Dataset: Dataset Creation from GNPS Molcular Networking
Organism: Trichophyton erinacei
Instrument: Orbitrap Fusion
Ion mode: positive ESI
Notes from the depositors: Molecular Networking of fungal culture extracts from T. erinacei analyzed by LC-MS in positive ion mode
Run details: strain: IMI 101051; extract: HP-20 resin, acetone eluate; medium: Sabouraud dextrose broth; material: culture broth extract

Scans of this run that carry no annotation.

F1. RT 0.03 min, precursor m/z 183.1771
70.039 5
127.124 12
138.098 85
155.135 100
156.018 7

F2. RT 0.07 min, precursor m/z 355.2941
109.137 8
127.120 85
128.090 7
137.110 7
155.079 100
156.114 12

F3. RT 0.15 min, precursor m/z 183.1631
70.017 6
127.076 15
138.140 98
139.133 5
155.161 100
156.071 9

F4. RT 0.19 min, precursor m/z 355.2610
109.107 5
127.096 94
128.106 8
137.143 13
155.073 100
155.907 11

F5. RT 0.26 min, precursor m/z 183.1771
69.998 6
127.101 14
138.112 95
139.141 6
155.142 100
156.141 8

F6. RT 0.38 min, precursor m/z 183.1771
70.039 4
127.139 11
138.126 86
139.117 6
155.172 100
156.102 8

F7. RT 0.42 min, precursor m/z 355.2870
109.054 11
127.121 83
128.083 9
137.132 6
155.133 100
156.082 7

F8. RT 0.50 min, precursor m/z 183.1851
70.033 5
127.085 11
138.169 86
139.109 7
155.157 100
156.075 10

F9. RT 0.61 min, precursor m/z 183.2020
70.051 5
86.072 3
127.136 12
138.100 89
139.133 7
155.130 100
156.052 12

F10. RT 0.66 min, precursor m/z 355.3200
109.056 7
127.094 70
155.137 100
156.151 8

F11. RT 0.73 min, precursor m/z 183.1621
69.979 5
85.997 5
127.053 12
138.164 100
139.164 5
155.159 99

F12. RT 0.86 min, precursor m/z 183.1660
70.031 6
127.110 13
139.151 8
155.152 100
156.174 10

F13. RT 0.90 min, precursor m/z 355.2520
109.104 10
127.102 77
137.154 10
155.115 100
155.993 13

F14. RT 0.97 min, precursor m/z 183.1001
70.011 6
86.079 3
127.088 13
138.174 87
155.156 100

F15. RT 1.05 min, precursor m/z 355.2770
109.126 9
127.089 83
128.083 5
137.114 11
155.127 100
156.027 4

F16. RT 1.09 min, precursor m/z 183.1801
70.023 4
127.064 11
138.128 90
139.138 8
155.132 100
156.074 8

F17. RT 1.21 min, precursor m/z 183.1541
70.072 6
86.068 4
127.090 13
138.142 92
139.177 6
155.177 100

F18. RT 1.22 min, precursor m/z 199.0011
84.944 65
124.965 3
154.069 10
154.990 100
155.924 10
156.970 10
170.221 4
170.985 39
171.971 4
180.161 3

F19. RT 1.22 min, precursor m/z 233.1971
72.015 6
143.105 8
167.132 6
198.163 25
215.113 100
216.112 58

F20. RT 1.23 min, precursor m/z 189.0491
128.978 100
143.023 52
146.954 3
152.958 4
158.951 19
170.957 7

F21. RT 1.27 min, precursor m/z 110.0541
66.018 100
68.903 9
82.042 45
83.016 15

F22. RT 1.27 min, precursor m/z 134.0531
64.947 6
78.923 25
90.902 6
93.058 4
105.114 32
106.125 100
107.111 11
111.012 5
123.904 6

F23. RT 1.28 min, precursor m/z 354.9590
336.932 100
337.893 11

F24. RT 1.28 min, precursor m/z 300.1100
180.128 4
183.058 16
183.974 19
184.961 39
185.954 24
186.947 10
202.090 5
202.941 8
203.981 4
205.023 4
209.086 8
210.114 4
211.147 10
217.026 4
223.202 13
226.066 5
227.082 7
238.095 5
240.145 100
241.067 45
241.944 5
253.058 14
253.962 18
254.910 38
255.904 39
256.884 8
265.152 12
271.062 7
272.124 5
272.924 10
273.942 5
281.155 14
282.133 70
283.093 49
284.100 6
290.972 4

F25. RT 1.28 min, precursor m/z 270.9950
211.004 100
222.952 6
223.975 9
225.024 25
226.017 15
226.923 48
227.855 15
228.986 15
241.017 11
241.863 7
242.914 31
243.843 28
251.945 4
252.961 12
262.192 6

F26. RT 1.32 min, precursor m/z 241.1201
169.114 21
187.058 7
205.157 4
223.112 100
224.130 76
225.055 12

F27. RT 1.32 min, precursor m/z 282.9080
175.083 5
179.050 9
214.867 63
215.928 7
227.007 4
235.054 11
237.880 5
254.179 8
265.027 100
265.730 11

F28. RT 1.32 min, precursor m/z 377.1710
171.020 4
185.224 4
198.134 7
214.068 4
215.256 4
216.188 14
232.135 6
233.139 6
234.139 11
270.000 4
275.134 4
279.096 4
286.106 22
287.090 8
288.123 7
299.072 4
300.033 3
304.142 4
306.162 7
312.153 18
317.140 11
324.315 4
331.015 5
332.079 4
333.980 3
340.176 4
341.125 12
342.081 26
358.249 25
359.208 35
360.158 100
361.190 21

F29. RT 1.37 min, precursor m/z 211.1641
148.120 4
149.160 28
150.036 67
151.043 6
152.012 5
166.066 52
167.026 6
176.042 17
193.145 100
194.094 39

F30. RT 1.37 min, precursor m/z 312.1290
150.020 5
151.083 5
167.988 9
168.991 7
180.097 7
185.057 3
192.112 5
193.158 11
198.971 17
208.081 5
215.090 5
222.181 4
223.100 7
234.217 3
238.123 37
239.062 4
247.198 4
251.960 4
253.954 5
254.979 4
269.037 5
277.058 5
282.102 100
282.972 18
293.097 6
294.105 18
295.182 31
296.201 16

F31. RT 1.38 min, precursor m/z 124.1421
69.028 14
81.022 44
82.019 13
83.047 21
95.060 16
96.087 28
97.055 100
101.017 4
107.116 27
116.058 4

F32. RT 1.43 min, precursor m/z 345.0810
157.991 22
158.918 8
177.078 7
200.117 15
203.011 6
212.103 4
231.003 100
239.056 4
241.917 5
253.148 10
255.023 79
256.093 14
257.048 4
258.139 8
271.090 74
278.201 23
279.082 4
283.186 3
284.221 5
285.131 9
285.951 3
297.314 10
298.214 3
299.357 8
301.070 15
302.072 10
303.171 10
307.081 4
308.129 15
309.099 17
314.168 3
315.037 12
316.017 18
326.182 34
327.084 94
328.169 27

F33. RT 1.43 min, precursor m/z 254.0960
80.032 7
107.061 7
117.971 18
122.073 7
136.065 32
138.023 8
140.095 10
141.048 7
153.053 6
157.961 31
162.048 18
164.049 9
165.157 6
166.045 7
173.065 6
176.115 7
179.009 11
180.069 9
183.066 14
194.112 54
195.081 47
195.996 6
208.101 22
209.036 10
210.136 22
211.076 16
213.145 11
220.016 7
224.042 16
225.079 6
226.115 20
235.085 15
236.081 62
237.063 100
238.052 19
245.190 7

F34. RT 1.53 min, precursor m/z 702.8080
226.921 4
362.912 17
430.909 90
431.864 3
498.933 24
566.078 5
566.813 100
567.732 5
634.841 38

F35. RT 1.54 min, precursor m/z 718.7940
242.870 6
310.867 4
378.804 21
430.901 10
446.885 100
498.905 4
514.836 25
566.920 5
581.883 4
582.784 81
583.465 8
634.808 4
650.805 40

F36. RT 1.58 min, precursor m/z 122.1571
55.961 5
68.043 6
79.056 9
79.973 63
81.046 100
91.079 6
93.104 23
94.099 68
95.054 7
105.042 31

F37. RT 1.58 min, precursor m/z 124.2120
57.966 4
70.028 20
79.047 5
81.057 34
82.099 25
83.082 21
96.049 100

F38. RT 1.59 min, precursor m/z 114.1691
92.075 5
96.083 100

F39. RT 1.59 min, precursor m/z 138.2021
68.985 10
70.025 72
81.021 4
93.081 7
95.083 5
96.015 6
108.048 15
109.049 6
110.107 100
120.144 38

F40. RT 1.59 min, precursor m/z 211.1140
86.105 9
98.112 11
120.153 6
125.128 4
141.121 38
164.138 54
165.093 100
166.114 6
182.141 45
183.086 78
192.163 48
193.122 12
